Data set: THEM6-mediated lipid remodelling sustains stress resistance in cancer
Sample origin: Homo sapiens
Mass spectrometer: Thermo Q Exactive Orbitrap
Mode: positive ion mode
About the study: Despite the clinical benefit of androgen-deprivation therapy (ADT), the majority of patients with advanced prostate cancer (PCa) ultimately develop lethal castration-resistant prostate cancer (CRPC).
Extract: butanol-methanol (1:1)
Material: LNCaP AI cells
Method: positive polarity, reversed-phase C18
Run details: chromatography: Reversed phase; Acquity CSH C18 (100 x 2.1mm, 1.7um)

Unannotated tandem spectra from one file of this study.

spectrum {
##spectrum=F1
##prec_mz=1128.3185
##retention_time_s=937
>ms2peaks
1. 149.0453:179
2. 167.0555:193
3. 225.0427:388
4. 239.0951:474
5. 281.0500:163
6. 285.0101:187
7. 299.0626:682
8. 355.0701:1000
9. 359.0284:445
10. 429.0888:336
}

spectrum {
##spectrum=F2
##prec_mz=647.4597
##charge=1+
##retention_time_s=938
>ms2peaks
1. 87.9296:29
2. 212.9071:28
3. 273.8683:26
4. 351.7509:31
5. 408.0124:28
6. 647.4587:1000
}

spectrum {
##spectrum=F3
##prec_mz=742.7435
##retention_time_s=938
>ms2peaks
1. 73.0282:48
2. 390.8065:58
3. 408.8197:70
4. 426.8289:96
5. 492.7555:61
6. 510.2013:56
7. 510.7697:458
8. 528.7799:1000
9. 546.7904:616
10. 731.1301:53
}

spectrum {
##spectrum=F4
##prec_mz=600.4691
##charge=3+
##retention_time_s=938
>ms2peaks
1. 133.0859:220
2. 177.1120:171
3. 221.1386:44
4. 284.8882:68
5. 382.8672:43
6. 386.8383:269
7. 404.8480:1000
8. 415.2542:416
9. 600.4704:104
10. 1000.2313:28
}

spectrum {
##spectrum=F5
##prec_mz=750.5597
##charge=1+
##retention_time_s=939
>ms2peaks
1. 64.8559:16
2. 67.5027:18
3. 88.1122:1000
4. 103.1839:17
5. 179.7588:18
6. 181.8549:17
7. 186.7430:17
8. 271.0240:20
9. 286.5495:18
10. 358.4982:20
}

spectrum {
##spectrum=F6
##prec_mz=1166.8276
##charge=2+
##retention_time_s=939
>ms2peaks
1. 221.0838:325
2. 225.0426:361
3. 239.0947:419
4. 285.0095:216
5. 299.0615:691
6. 300.0626:193
7. 355.0695:1000
8. 356.0704:334
9. 359.0282:417
10. 429.0869:375
}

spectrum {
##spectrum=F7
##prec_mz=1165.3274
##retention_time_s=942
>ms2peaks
1. 149.0453:165
2. 221.0851:169
3. 225.0428:356
4. 239.0950:440
5. 281.0512:147
6. 285.0092:156
7. 299.0618:767
8. 355.0710:1000
9. 359.0299:431
10. 429.0880:218
}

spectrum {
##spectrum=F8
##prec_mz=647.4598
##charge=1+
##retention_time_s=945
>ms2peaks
1. 59.9530:20
2. 161.2098:28
3. 345.2423:29
4. 360.0787:30
5. 577.8050:26
6. 647.4587:1000
}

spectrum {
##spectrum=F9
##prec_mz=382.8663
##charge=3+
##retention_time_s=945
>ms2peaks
1. 142.9481:82
2. 164.9300:711
3. 244.8960:59
4. 262.9070:203
5. 266.8781:442
6. 284.8888:1000
7. 346.8448:50
8. 364.8547:45
9. 382.8661:29
}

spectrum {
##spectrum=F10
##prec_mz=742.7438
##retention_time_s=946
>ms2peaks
1. 58.0272:50
2. 156.8842:51
3. 249.1687:62
4. 338.2711:66
5. 426.8280:86
6. 510.7648:384
7. 528.7786:1000
8. 546.7866:740
9. 550.1835:59
10. 657.8215:54
}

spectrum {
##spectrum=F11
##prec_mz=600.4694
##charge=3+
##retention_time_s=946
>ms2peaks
1. 133.0858:258
2. 177.1119:130
3. 266.8771:37
4. 284.8893:95
5. 386.8377:315
6. 404.8477:1000
7. 415.2545:447
8. 502.8267:28
9. 600.4734:123
10. 752.7491:25
}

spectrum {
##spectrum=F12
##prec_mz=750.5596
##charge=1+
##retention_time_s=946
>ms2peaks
1. 56.0804:14
2. 68.1021:15
3. 88.1122:1000
4. 129.9232:17
5. 132.0687:19
6. 543.6126:21
7. 706.6893:24
}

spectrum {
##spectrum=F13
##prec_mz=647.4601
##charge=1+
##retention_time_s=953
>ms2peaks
1. 73.8968:25
2. 224.9182:26
3. 409.1663:29
4. 647.4593:1000
}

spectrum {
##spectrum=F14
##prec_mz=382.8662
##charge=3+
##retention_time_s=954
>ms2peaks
1. 142.9481:88
2. 164.9300:670
3. 244.8953:63
4. 262.9068:181
5. 266.8781:430
6. 284.8887:1000
7. 346.8454:37
8. 364.8555:44
9. 382.8647:33
}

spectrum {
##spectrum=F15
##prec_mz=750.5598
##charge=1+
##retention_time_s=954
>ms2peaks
1. 66.0297:16
2. 88.1122:1000
3. 204.1784:18
4. 426.3170:21
}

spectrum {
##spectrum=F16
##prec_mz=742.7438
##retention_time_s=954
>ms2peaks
1. 59.0496:85
2. 404.8462:66
3. 408.8192:93
4. 426.8295:69
5. 448.8099:73
6. 510.7654:415
7. 528.7784:1000
8. 539.0551:64
9. 546.7889:571
10. 631.9274:59
}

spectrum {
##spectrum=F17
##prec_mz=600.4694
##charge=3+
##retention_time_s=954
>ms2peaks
1. 133.0862:219
2. 177.1121:115
3. 221.1383:27
4. 284.8894:122
5. 382.8659:32
6. 386.8369:281
7. 404.8481:1000
8. 415.2539:410
9. 600.4720:84
10. 686.9325:23
}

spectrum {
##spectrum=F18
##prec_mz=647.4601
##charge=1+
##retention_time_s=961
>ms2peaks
1. 97.0948:21
2. 107.9074:26
3. 148.0184:22
4. 356.2312:25
5. 359.6797:25
6. 399.2550:21
7. 441.2960:40
8. 647.4590:1000
}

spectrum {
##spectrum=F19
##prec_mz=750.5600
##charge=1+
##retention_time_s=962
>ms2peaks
1. 79.9299:16
2. 88.1122:1000
3. 195.2515:18
4. 281.3417:18
5. 483.5420:22
6. 516.8332:21
}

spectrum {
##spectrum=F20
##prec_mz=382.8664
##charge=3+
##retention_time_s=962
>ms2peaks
1. 142.9483:94
2. 164.9301:687
3. 244.8963:62
4. 262.9070:172
5. 266.8784:429
6. 284.8890:1000
7. 346.8427:37
8. 364.8546:49
9. 382.8650:23
}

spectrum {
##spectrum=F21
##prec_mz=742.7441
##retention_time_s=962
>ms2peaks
1. 59.0493:69
2. 426.8324:68
3. 510.7653:316
4. 528.7786:1000
5. 546.7894:560
}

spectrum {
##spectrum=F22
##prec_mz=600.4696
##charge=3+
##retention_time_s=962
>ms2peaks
1. 133.0860:217
2. 177.1119:109
3. 284.8886:95
4. 327.2006:22
5. 332.1736:24
6. 386.8376:253
7. 404.8478:1000
8. 415.2544:451
9. 502.8298:31
10. 600.4696:139
}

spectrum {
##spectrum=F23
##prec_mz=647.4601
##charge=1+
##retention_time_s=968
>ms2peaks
1. 74.6553:24
2. 84.4983:26
3. 91.3746:161
4. 127.1639:31
5. 154.6934:27
6. 441.2908:60
7. 647.4597:1000
}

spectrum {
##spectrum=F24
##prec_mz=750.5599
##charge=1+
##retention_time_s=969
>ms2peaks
1. 88.1122:1000
2. 93.9762:21
3. 198.8514:20
4. 215.9960:19
5. 217.2106:19
6. 276.2177:23
7. 406.8384:22
8. 523.0797:26
9. 590.7922:25
10. 620.1122:22
}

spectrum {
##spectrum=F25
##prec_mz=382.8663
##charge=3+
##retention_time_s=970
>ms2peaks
1. 142.9482:85
2. 164.9301:639
3. 244.8961:77
4. 262.9070:178
5. 266.8783:438
6. 284.8889:1000
7. 346.8448:44
8. 364.8560:62
9. 382.8651:25
}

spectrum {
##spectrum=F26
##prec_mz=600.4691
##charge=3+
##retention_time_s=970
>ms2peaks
1. 133.0860:246
2. 177.1119:123
3. 284.8905:50
4. 371.2286:32
5. 386.8372:313
6. 404.8474:1000
7. 415.2539:455
8. 502.8235:33
9. 600.4698:130
10. 1151.1766:34
}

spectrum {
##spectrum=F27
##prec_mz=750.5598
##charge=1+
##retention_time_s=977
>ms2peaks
1. 59.0494:21
2. 88.1122:1000
3. 156.0635:20
4. 172.9630:20
5. 181.9307:21
6. 277.3292:21
7. 357.8500:20
8. 434.2784:25
}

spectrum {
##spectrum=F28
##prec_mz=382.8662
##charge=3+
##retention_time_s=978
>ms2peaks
1. 142.9482:101
2. 164.9301:700
3. 244.8958:60
4. 262.9068:184
5. 266.8783:428
6. 284.8888:1000
7. 346.8431:36
8. 364.8557:45
9. 382.8657:32
}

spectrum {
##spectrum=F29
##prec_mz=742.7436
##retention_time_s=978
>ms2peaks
1. 93.0322:52
2. 103.0746:46
3. 419.7744:61
4. 426.8304:92
5. 497.1553:52
6. 510.7670:401
7. 528.7781:1000
8. 537.4140:48
9. 546.7879:638
10. 718.3760:53
}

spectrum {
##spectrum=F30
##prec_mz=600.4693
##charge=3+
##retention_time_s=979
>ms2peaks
1. 133.0860:215
2. 177.1118:97
3. 221.1389:26
4. 284.8891:93
5. 327.2018:32
6. 386.8374:262
7. 404.8477:1000
8. 415.2536:384
9. 600.4711:97
10. 1101.5037:25
}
